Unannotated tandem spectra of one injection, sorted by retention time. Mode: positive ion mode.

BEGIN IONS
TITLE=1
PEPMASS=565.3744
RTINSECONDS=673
156.9904 7
158.9681 27
159.9695 5
171.0665 5
222.9752 4
226.9535 35
282.2895 5
311.2971 4
563.3378 4
565.3734 100
END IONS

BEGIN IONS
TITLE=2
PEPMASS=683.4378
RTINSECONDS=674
158.9647 1
167.0630 1
202.0819 1
226.9507 2
230.0040 1
232.0893 1
377.1613 1
463.2235 1
551.3521 1
613.4602 1
619.5406 1
681.3345 1
681.4041 2
683.4366 100
END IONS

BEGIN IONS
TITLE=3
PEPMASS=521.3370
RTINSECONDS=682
169.0525 8
184.9794 7
231.0629 5
521.3409 100
END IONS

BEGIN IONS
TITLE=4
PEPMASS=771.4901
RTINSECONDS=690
158.9710 6
184.0863 2
200.9591 2
226.9550 21
362.9338 3
639.3898 3
706.6412 2
767.6740 2
769.6225 5
771.4875 100
END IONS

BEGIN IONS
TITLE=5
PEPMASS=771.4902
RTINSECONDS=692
158.9675 3
176.9784 2
200.9599 2
226.9017 3
226.9525 19
270.9730 2
303.1375 2
362.9293 5
571.0113 2
639.3804 3
757.4550 2
767.5663 3
769.6444 2
771.4883 100
END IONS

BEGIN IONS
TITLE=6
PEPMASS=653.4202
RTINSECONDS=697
176.0704 10
205.1913 5
226.9261 7
226.9479 11
243.9384 8
312.9774 6
313.0568 6
314.9847 6
518.9863 7
651.4304 8
651.5582 6
653.4232 100
END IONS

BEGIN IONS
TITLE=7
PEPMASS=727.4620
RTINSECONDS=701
135.0101 1
316.1262 1
372.8974 1
661.5728 1
685.3005 1
685.4280 7
686.3990 2
686.4713 2
725.4285 2
725.6287 2
727.4590 100
END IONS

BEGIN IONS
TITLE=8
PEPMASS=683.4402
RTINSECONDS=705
176.0723 1
199.1138 1
223.9379 1
226.9571 2
299.1208 1
683.4406 100
END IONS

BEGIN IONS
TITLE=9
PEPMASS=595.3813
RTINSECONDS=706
158.9617 1
169.0739 1
177.0408 1
188.0616 1
215.0962 1
226.9465 1
243.1257 1
271.1525 1
288.9919 1
324.9450 1
331.1629 1
469.2350 1
470.2504 1
509.2805 2
593.3403 1
595.3825 100
END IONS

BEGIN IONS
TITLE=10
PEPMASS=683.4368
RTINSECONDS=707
135.0035 1
226.9522 1
243.1216 1
343.0565 1
681.4022 1
683.4344 100
END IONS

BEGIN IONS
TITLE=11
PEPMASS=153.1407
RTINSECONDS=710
96.0853 12
98.0844 5
111.0880 6
125.1054 7
153.1417 100
END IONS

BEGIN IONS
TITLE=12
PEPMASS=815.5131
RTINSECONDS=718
132.9839 4
135.0036 6
169.0441 4
226.9404 7
269.9965 5
270.9489 8
270.9736 13
274.1071 4
294.9459 5
336.9597 5
389.3310 4
437.2075 4
683.4013 6
683.4357 8
813.6371 4
815.5110 100
END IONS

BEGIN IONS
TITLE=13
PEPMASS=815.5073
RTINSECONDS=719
134.0252 5
135.0056 7
146.9854 6
158.9636 8
184.0721 8
200.9669 5
226.9521 23
270.9776 16
336.9326 5
459.0341 5
461.0152 6
683.4097 7
812.5667 6
813.6689 5
813.6948 6
815.5106 100
END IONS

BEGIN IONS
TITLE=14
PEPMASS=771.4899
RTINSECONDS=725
135.0045 3
158.9631 17
162.0118 2
162.0527 5
175.0398 3
200.9527 4
226.8440 3
226.8794 4
226.9529 84
227.9520 4
270.9778 3
277.9061 2
294.8826 3
294.9194 3
294.9478 8
297.0023 3
298.0124 3
362.9161 12
375.2136 3
430.9052 6
769.6180 2
771.4891 100
END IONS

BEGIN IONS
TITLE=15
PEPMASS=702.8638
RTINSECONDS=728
107.9614 2
158.9657 40
159.9705 2
162.0564 2
184.0798 2
216.9232 4
226.8816 3
226.9525 100
227.9528 5
228.9519 2
243.9452 3
280.8791 2
294.9371 12
362.8467 2
362.9272 6
363.9293 3
412.9281 2
430.9094 4
634.9576 2
700.4230 4
END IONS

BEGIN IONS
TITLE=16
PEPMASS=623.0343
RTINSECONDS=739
289.9452 9
291.9356 8
329.9579 11
331.9531 26
333.9447 7
351.9656 13
393.9726 27
413.9532 12
413.9803 20
415.9655 28
455.9185 9
455.9807 27
457.9728 12
475.9907 26
477.9894 47
478.9796 8
539.9018 9
540.0028 100
541.0065 13
558.0186 40
559.0199 8
623.0306 96
END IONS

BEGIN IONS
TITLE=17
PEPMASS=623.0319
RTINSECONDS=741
204.9778 6
269.9328 6
289.9424 11
311.9557 6
329.9563 7
331.9376 8
351.9596 9
353.9503 8
393.9724 25
413.9689 19
415.9709 16
455.9868 22
457.9861 8
475.9907 18
477.9857 43
478.9833 7
494.0016 6
539.9035 9
540.0052 100
541.0002 8
558.0142 32
623.0305 89
END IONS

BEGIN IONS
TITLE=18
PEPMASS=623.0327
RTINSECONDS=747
245.9407 6
269.9418 7
289.9450 9
309.9492 5
329.9547 5
331.9536 17
333.9474 8
351.9617 13
353.9571 8
393.9687 23
413.9781 15
415.9691 15
455.9839 22
457.9805 8
475.9950 22
477.9892 42
478.9917 8
540.0057 97
541.0070 11
558.0146 29
602.0156 5
623.0339 100
END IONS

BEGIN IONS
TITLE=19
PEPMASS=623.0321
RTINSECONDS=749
125.9934 7
269.9406 5
289.9440 11
291.9414 7
329.9595 6
331.9538 17
351.9613 10
352.9438 5
353.9536 8
393.9683 26
395.9640 5
413.9770 20
415.9729 17
455.9845 22
457.9806 8
475.9920 25
477.9888 43
478.9821 5
540.0063 100
541.0085 14
558.0204 40
623.0309 82
END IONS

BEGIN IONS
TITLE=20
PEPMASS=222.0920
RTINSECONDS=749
97.9717 5
102.9480 7
105.0390 44
106.0405 5
114.9503 7
131.9687 6
132.9614 8
140.9514 5
148.1229 5
148.9775 8
149.9816 5
155.9771 5
159.9751 7
161.8661 5
164.9541 6
167.0899 7
188.9747 8
204.0579 5
204.0842 18
207.1075 5
207.8856 5
222.0933 100
END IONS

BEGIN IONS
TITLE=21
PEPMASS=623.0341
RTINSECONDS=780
269.9407 5
287.9498 5
289.9430 8
290.9310 5
291.9369 5
331.9525 13
333.9472 6
351.9619 9
353.9581 6
373.9613 4
393.9702 23
413.9769 17
415.9720 15
455.9889 20
457.9837 7
475.9952 21
477.9886 39
478.9821 4
540.0060 100
541.0095 13
558.0168 32
623.0323 85
END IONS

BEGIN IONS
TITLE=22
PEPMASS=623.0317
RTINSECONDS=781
269.9399 4
287.9463 4
289.9450 10
290.9256 5
291.9400 5
331.9524 11
351.9588 10
353.9561 5
393.9703 21
395.9682 6
413.9771 16
415.9738 18
455.9911 20
457.9855 6
475.9959 23
477.9894 43
478.9887 5
540.0057 100
541.0081 12
558.0171 35
559.0159 4
623.0333 85
END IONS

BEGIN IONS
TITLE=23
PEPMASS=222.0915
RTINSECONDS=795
97.9643 3
105.0387 49
106.0455 11
107.9113 5
121.0297 3
125.0550 5
148.9780 6
175.9476 5
178.0806 10
179.0928 6
204.0813 22
218.8882 4
222.0919 100
END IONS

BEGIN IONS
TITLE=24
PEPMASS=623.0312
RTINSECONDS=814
287.9504 7
289.9417 9
311.9479 5
331.9507 13
351.9627 11
352.9434 6
353.9528 6
373.9627 5
391.9786 5
393.9717 27
395.9616 5
413.9753 19
415.9744 16
455.9849 21
457.9778 7
475.9938 27
477.9902 40
478.9877 6
540.0057 100
541.0084 12
558.0161 34
623.0323 92
END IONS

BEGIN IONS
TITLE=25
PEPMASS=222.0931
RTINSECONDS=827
105.0367 44
106.0399 12
156.9756 6
167.0891 4
178.0792 10
179.0865 11
180.0899 4
184.9772 5
194.0917 4
203.0774 10
204.0800 18
205.0800 9
222.0946 100
END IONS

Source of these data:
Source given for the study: animalia
Mass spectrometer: maXis
Preparation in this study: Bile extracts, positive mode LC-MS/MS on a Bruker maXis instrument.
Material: bile
Method: positive mode LC-MS/MS, maXis
Data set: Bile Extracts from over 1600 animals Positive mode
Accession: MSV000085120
